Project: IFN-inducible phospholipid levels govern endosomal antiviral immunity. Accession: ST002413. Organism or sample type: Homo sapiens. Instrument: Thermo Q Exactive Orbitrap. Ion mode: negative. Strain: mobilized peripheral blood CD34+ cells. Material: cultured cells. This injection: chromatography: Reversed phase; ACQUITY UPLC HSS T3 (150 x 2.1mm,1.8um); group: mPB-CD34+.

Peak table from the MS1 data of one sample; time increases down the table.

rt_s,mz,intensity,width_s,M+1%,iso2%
919,258.9017,2.0e4,8,-,-
919,223.0204,1.8e4,18,-,-
919,186.9596,1.5e4,62,-,-
919,358.9327,1.4e4,7,-,-
919,287.9956,8.0e3,11,-,-
919,271.9418,7.6e3,8,-,-
920,163.8883,3.7e4,7,-,-
920,160.8870,3.6e4,7,-,-
920,509.1498,2.5e4,10,-,-
920,187.0976,2.0e4,11,-,-
920,173.0817,1.7e4,19,-,-
920,507.1492,1.3e4,10,-,-
920,506.1500,1.2e4,7,-,-
920,162.0192,1.1e4,127,-,-
921,723.5002,4.1e4,8,47,-
921,784.5174,3.5e4,7,51,-
921,170.0457,3.1e4,7,-,-
921,774.5691,3.0e4,7,43,-
921,336.8576,3.0e4,11,-,-
921,161.0451,3.0e4,7,-,-
921,275.8800,3.0e4,5,-,-
921,203.0562,2.9e4,4,-,-
921,161.9132,2.8e4,24,-,-
921,334.8461,2.7e4,5,-,-
921,802.5633,2.7e4,8,44,-
921,808.5158,2.4e4,8,-,-
921,524.3017,2.3e4,5,-,-
921,191.0561,2.2e4,4,-,-
921,175.0610,2.0e4,5,-,-
921,758.5009,2.0e4,5,-,-
921,816.5791,1.9e4,10,-,-
921,336.8443,1.9e4,4,-,-
921,171.0661,1.7e4,7,-,-
921,201.8591,1.3e4,12,-,-
921,746.5378,1.3e4,5,-,-
921,772.5532,1.2e4,7,-,-
923,250.8679,4.0e4,7,-,-
923,834.5338,3.4e4,7,48,-
923,725.5154,3.4e4,5,38,-
923,252.8661,2.7e4,8,-,-
923,258.8688,2.5e4,8,-,-
923,255.8671,2.5e4,8,-,-
923,154.9469,2.5e4,15,-,-
923,437.2689,2.2e4,10,-,-
923,246.9819,1.6e4,71,-,-
923,671.4688,1.5e4,8,-,-
923,697.4845,1.4e4,5,-,-
923,295.2290,1.3e4,104,-,-
923,387.0278,9.7e3,49,-,-
923,298.2481,7.8e3,25,-,-
924,188.8843,3.9e4,11,-,-
924,320.8526,3.8e4,7,-,-
924,244.8237,3.2e4,11,-,-
924,154.9746,2.9e4,8,-,-
924,280.9177,2.4e4,11,-,-
924,351.8386,2.3e4,7,-,-
924,279.9193,2.1e4,10,-,-
924,276.9201,2.1e4,11,-,-
924,222.8601,1.9e4,8,-,-
924,248.8267,1.8e4,10,-,-
924,172.9576,1.8e4,14,-,-
924,220.8595,1.7e4,8,-,-
924,281.9190,1.6e4,7,-,-
924,337.7976,1.5e4,8,-,-
924,278.9180,1.4e4,14,-,-
924,216.8616,1.1e4,7,-,-
924,319.8480,1.1e4,8,-,-
924,428.8169,1.1e4,7,-,-
924,425.8172,1.1e4,5,-,-
924,422.8187,1.0e4,7,-,-
924,218.8597,1.0e4,5,-,-
924,551.3015,9.5e3,12,-,-
924,217.8997,8.7e3,10,-,-
924,304.8670,8.5e3,11,-,-
924,218.8986,8.4e3,11,-,-
924,322.8484,7.7e3,5,-,-
924,232.9662,7.7e3,21,-,-
924,308.9103,7.6e3,10,-,-
925,184.8585,4.0e4,18,-,-
925,196.8854,4.0e4,17,-,-
925,261.8201,3.9e4,8,-,-
925,181.8570,3.9e4,17,-,-
925,207.8786,3.8e4,11,-,-
925,243.8247,3.4e4,11,-,-
925,294.8321,3.2e4,8,-,-
925,282.9186,3.2e4,11,-,-
925,178.8881,3.2e4,19,-,-
925,273.8610,3.2e4,12,-,-
925,258.8192,3.1e4,8,-,-
925,340.7973,3.1e4,7,-,-
925,193.8839,2.8e4,18,-,-
925,190.8830,2.6e4,12,-,-
925,245.8249,2.5e4,11,-,-
925,201.8800,2.3e4,10,-,-
925,338.7964,2.2e4,8,-,-
925,205.8779,2.2e4,12,-,-
925,216.8488,2.2e4,15,-,-
925,267.8625,2.1e4,10,-,-
925,176.8874,2.1e4,18,-,-
925,175.8885,2.1e4,14,-,-
925,213.8472,2.0e4,15,-,-
925,292.8091,1.9e4,8,-,-
925,220.8994,1.8e4,10,-,-
925,172.8895,1.7e4,17,-,-
925,211.8464,1.7e4,12,-,-
925,288.8111,1.7e4,5,-,-
925,334.7987,1.7e4,8,-,-
925,384.9478,1.6e4,20,-,-
925,334.8564,1.6e4,11,-,-
925,206.8792,1.5e4,8,-,-
925,330.8582,1.4e4,12,-,-
925,333.8574,1.4e4,12,-,-
925,296.8117,1.4e4,5,-,-
925,203.8783,1.3e4,11,-,-
925,338.8586,1.3e4,12,-,-
925,339.7976,1.3e4,8,-,-
925,314.9084,1.3e4,10,-,-
925,290.8095,1.2e4,8,-,-
925,224.8623,1.0e4,7,-,-
925,293.8104,1.0e4,8,-,-
925,342.7994,1.0e4,5,-,-
925,233.8703,1.0e4,14,-,-
925,335.8574,9.3e3,14,-,-
925,221.8607,8.4e3,8,-,-
925,537.2856,7.3e3,7,-,-
925,306.9123,6.6e3,16,-,-
925,313.9095,6.0e3,5,-,-
927,158.8857,4.1e4,15,-,-
927,230.8957,4.1e4,11,-,-
927,155.8865,3.7e4,15,-,-
927,233.8948,3.6e4,12,-,-
927,224.8806,3.3e4,11,-,-
927,178.9725,3.3e4,51,-,-
927,186.8879,3.2e4,14,-,-
927,276.8600,3.1e4,11,-,-
927,294.8096,3.0e4,8,-,-
927,157.8848,2.6e4,14,-,-
927,232.8942,2.4e4,12,-,-
927,505.9903,2.2e4,11,-,-
927,212.8459,2.0e4,15,-,-
927,221.0250,2.0e4,14,-,-
927,163.8896,1.7e4,10,-,-
927,291.8101,1.6e4,7,-,-
927,191.0196,1.5e4,14,-,-
927,261.8121,1.1e4,8,-,-
927,611.1470,1.0e4,20,-,-
927,311.9100,1.0e4,8,-,-
927,243.8667,7.6e3,10,-,-
927,247.0183,6.7e3,17,-,-
927,342.8560,6.0e3,12,-,-
927,168.0428,5.5e3,12,-,-
927,341.8573,5.4e3,17,-,-
928,189.8889,3.8e4,11,-,-
928,426.0239,2.8e4,14,-,-
928,235.8950,2.7e4,10,-,-
928,248.9740,2.7e4,25,-,-
928,354.0626,2.6e4,17,-,-
928,260.8932,1.6e4,13,-,-
928,242.8608,1.4e4,17,-,-
928,216.9287,1.2e4,22,-,-
928,380.9363,9.4e3,13,-,-
928,336.9746,7.4e3,6,-,-
928,1265.9842,7.3e3,20,-,-
928,348.9600,6.8e3,20,-,-
928,178.9107,5.4e3,8,-,-
930,216.8798,3.6e4,12,-,-
930,192.8903,3.5e4,11,-,-
930,221.8790,2.9e4,12,-,-
930,218.8782,2.3e4,12,-,-
930,268.9431,1.5e4,24,-,-
930,174.9467,1.2e4,12,-,-
930,385.9489,1.2e4,12,-,-
930,184.9855,1.1e4,12,-,-
930,207.0091,1.1e4,10,-,-
930,350.9467,8.8e3,16,-,-
930,192.8785,6.7e3,10,-,-
930,528.9690,4.4e3,15,-,-
930,228.1690,4.3e3,17,-,-
931,360.9722,3.0e4,12,-,-
931,386.9488,2.2e4,16,-,-
931,286.9351,2.1e4,11,-,-
931,346.0570,2.0e4,17,-,-
931,196.8950,1.7e4,37,-,-
931,164.9567,1.5e4,18,-,-
931,176.9357,1.0e4,8,-,-
931,388.9507,9.0e3,16,-,-
931,150.8890,8.0e3,17,-,-
931,344.9014,7.9e3,11,-,-
931,336.8889,7.4e3,17,-,-
931,352.9578,7.2e3,20,-,-
931,351.9591,6.9e3,18,-,-
931,194.9466,6.5e3,17,-,-
931,341.9020,6.4e3,7,-,-
931,320.9148,4.5e3,23,-,-
931,232.0621,4.4e3,16,-,-
931,186.1580,3.9e3,8,-,-
932,166.9747,1.8e4,11,-,-
932,227.0417,1.4e4,17,-,-
932,383.9489,1.3e4,19,-,-
932,179.0139,1.2e4,14,-,-
